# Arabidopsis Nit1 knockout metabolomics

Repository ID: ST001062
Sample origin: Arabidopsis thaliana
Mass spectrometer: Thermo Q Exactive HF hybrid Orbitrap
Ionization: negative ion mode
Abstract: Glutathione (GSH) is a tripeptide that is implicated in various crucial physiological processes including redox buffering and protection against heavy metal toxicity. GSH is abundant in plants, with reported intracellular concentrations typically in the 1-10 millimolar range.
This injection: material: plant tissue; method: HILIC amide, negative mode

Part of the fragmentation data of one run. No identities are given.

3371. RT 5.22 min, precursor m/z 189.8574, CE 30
|m/z|интенсивность|
|---:|---:|
|61.9871|162|
|143.8642|999|
|161.8749|500|
|189.8575|153|

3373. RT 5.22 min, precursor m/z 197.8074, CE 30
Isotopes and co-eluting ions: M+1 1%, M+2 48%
|m/z|интенсивность|
|---:|---:|
|160.8414|299|
|162.8383|779|
|197.8075|999|

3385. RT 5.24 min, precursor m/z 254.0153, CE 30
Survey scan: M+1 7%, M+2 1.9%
|m/z|интенсивность|
|---:|---:|
|61.9870|999|

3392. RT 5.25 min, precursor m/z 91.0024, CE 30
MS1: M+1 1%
|m/z|интенсивность|
|---:|---:|
|54.9198|926|
|77.3934|745|
|81.9216|820|
|82.4568|999|

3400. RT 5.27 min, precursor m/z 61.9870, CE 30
|m/z|интенсивность|
|---:|---:|
|61.9870|999|

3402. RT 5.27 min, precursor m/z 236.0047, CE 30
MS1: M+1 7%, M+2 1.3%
|m/z|интенсивность|
|---:|---:|
|61.9870|999|
|142.9977|96|

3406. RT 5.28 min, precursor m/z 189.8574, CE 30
|m/z|интенсивность|
|---:|---:|
|61.9871|159|
|143.8642|999|
|161.8749|465|
|189.8576|150|

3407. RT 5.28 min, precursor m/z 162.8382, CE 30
|m/z|интенсивность|
|---:|---:|
|59.0125|24|
|162.8383|999|

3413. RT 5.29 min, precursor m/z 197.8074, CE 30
|m/z|интенсивность|
|---:|---:|
|160.8414|287|
|162.8383|759|
|197.8076|999|

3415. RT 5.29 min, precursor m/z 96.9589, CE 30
|m/z|интенсивность|
|---:|---:|
|78.9579|12|
|79.9561|57|
|96.9589|999|

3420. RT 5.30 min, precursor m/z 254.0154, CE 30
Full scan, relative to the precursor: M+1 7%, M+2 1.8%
|m/z|интенсивность|
|---:|---:|
|61.9870|999|

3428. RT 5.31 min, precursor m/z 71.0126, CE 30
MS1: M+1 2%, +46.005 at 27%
|m/z|интенсивность|
|---:|---:|
|53.0020|122|
|68.9969|14|
|71.0126|999|

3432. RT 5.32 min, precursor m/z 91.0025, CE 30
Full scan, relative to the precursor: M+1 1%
|m/z|интенсивность|
|---:|---:|
|51.9471|999|

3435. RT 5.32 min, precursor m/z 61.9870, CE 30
|m/z|интенсивность|
|---:|---:|
|61.9870|999|

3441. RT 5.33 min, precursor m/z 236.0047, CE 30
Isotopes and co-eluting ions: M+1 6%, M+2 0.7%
|m/z|интенсивность|
|---:|---:|
|61.9870|999|
|142.9977|107|

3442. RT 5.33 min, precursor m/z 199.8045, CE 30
|m/z|интенсивность|
|---:|---:|
|162.8383|667|
|164.8353|624|
|199.8046|999|

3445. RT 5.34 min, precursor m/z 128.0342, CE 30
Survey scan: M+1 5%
|m/z|интенсивность|
|---:|---:|
|82.0284|18|
|128.0343|999|

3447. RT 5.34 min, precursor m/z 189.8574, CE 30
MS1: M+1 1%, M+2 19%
|m/z|интенсивность|
|---:|---:|
|61.9871|146|
|143.8643|999|
|161.8750|492|
|189.8575|160|

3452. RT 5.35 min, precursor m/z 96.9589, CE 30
|m/z|интенсивность|
|---:|---:|
|78.9577|38|
|79.9561|57|
|96.9589|999|

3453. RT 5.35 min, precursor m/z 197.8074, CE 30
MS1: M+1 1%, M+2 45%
|m/z|интенсивность|
|---:|---:|
|61.9870|39|
|160.8413|350|
|162.8383|907|
|197.8075|999|

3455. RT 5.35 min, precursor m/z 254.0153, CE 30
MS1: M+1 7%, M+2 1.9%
|m/z|интенсивность|
|---:|---:|
|61.9870|999|

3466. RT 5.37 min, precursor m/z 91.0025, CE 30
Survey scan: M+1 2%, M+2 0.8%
|m/z|интенсивность|
|---:|---:|
|52.6500|818|
|75.5784|984|
|89.1110|999|

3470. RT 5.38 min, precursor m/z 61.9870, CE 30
|m/z|интенсивность|
|---:|---:|
|61.9870|999|

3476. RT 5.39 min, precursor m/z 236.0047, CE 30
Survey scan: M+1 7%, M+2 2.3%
|m/z|интенсивность|
|---:|---:|
|61.9870|999|
|142.9977|103|

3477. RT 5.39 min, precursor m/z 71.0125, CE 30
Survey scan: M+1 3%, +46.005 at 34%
|m/z|интенсивность|
|---:|---:|
|53.0020|102|
|63.3232|14|
|68.9970|26|
|71.0126|999|

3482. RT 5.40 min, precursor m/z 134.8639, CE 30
|m/z|интенсивность|
|---:|---:|
|117.0067|11|
|134.8643|999|

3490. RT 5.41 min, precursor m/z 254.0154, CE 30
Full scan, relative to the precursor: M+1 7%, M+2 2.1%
|m/z|интенсивность|
|---:|---:|
|61.9870|999|

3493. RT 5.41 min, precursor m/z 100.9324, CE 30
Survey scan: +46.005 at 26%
|m/z|интенсивность|
|---:|---:|
|73.0283|79|
|100.9323|999|

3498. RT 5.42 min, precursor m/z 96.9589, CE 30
|m/z|интенсивность|
|---:|---:|
|78.9577|19|
|79.9561|54|
|96.9589|999|

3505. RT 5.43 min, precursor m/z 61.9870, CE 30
|m/z|интенсивность|
|---:|---:|
|61.9870|999|

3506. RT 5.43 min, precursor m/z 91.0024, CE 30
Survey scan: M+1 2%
|m/z|интенсивность|
|---:|---:|
|51.5751|999|
|59.3679|991|

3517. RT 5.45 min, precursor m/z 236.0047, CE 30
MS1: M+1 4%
|m/z|интенсивность|
|---:|---:|
|61.9871|999|
|142.9976|102|

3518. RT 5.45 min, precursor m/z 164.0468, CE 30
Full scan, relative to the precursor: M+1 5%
|m/z|интенсивность|
|---:|---:|
|121.0284|183|
|149.0234|999|
|164.0468|69|

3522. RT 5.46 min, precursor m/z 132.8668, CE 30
|m/z|интенсивность|
|---:|---:|
|71.0126|635|
|72.9918|147|
|89.0231|72|
|115.0026|999|
|132.8668|228|

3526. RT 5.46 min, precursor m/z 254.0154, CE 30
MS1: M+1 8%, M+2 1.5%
|m/z|интенсивность|
|---:|---:|
|61.9870|999|

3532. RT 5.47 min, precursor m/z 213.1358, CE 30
|m/z|интенсивность|
|---:|---:|
|63.9611|155|
|64.9690|952|
|147.0999|461|
|149.1161|999|
|156.0122|147|

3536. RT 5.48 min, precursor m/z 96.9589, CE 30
|m/z|интенсивность|
|---:|---:|
|78.9578|12|
|79.9561|57|
|96.9589|999|

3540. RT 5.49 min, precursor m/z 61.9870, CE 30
|m/z|интенсивность|
|---:|---:|
|61.9870|999|

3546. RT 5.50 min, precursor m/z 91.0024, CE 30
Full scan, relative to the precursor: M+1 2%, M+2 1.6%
|m/z|интенсивность|
|---:|---:|
|72.2812|940|
|72.8251|873|
|86.5377|999|
|87.0729|915|

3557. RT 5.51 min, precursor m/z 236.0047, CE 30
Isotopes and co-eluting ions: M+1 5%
|m/z|интенсивность|
|---:|---:|
|61.9870|999|
|142.9977|111|

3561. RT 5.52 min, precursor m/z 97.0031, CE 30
|m/z|интенсивность|
|---:|---:|
|78.9577|103|
|79.9561|697|
|97.0031|999|

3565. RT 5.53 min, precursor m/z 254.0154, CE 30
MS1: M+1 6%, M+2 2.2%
|m/z|интенсивность|
|---:|---:|
|61.9871|999|

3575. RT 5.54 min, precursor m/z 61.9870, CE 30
|m/z|интенсивность|
|---:|---:|
|61.9870|999|

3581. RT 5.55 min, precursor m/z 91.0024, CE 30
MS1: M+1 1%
|m/z|интенсивность|
|---:|---:|
|61.5682|999|
|67.5646|862|
|70.0970|853|
|88.6817|918|

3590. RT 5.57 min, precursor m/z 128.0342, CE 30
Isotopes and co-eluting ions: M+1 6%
|m/z|интенсивность|
|---:|---:|
|82.0288|15|
|128.0343|999|

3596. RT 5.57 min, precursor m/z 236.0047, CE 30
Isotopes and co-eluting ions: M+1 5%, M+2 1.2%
|m/z|интенсивность|
|---:|---:|
|61.9870|999|
|142.9976|97|

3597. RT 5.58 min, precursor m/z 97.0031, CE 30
|m/z|интенсивность|
|---:|---:|
|56.9165|41|
|78.9577|468|
|97.0033|999|

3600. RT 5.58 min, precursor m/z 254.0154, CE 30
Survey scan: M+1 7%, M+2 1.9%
|m/z|интенсивность|
|---:|---:|
|61.9870|999|

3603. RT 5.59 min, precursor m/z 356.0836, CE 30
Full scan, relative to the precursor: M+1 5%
|m/z|интенсивность|
|---:|---:|
|61.9871|999|

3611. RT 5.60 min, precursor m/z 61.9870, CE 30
|m/z|интенсивность|
|---:|---:|
|61.9870|999|

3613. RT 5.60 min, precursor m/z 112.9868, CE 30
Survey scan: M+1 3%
|m/z|интенсивность|
|---:|---:|
|63.3538|213|
|67.1224|216|
|68.9946|999|
|72.9922|287|
|78.1870|246|
|85.0284|289|
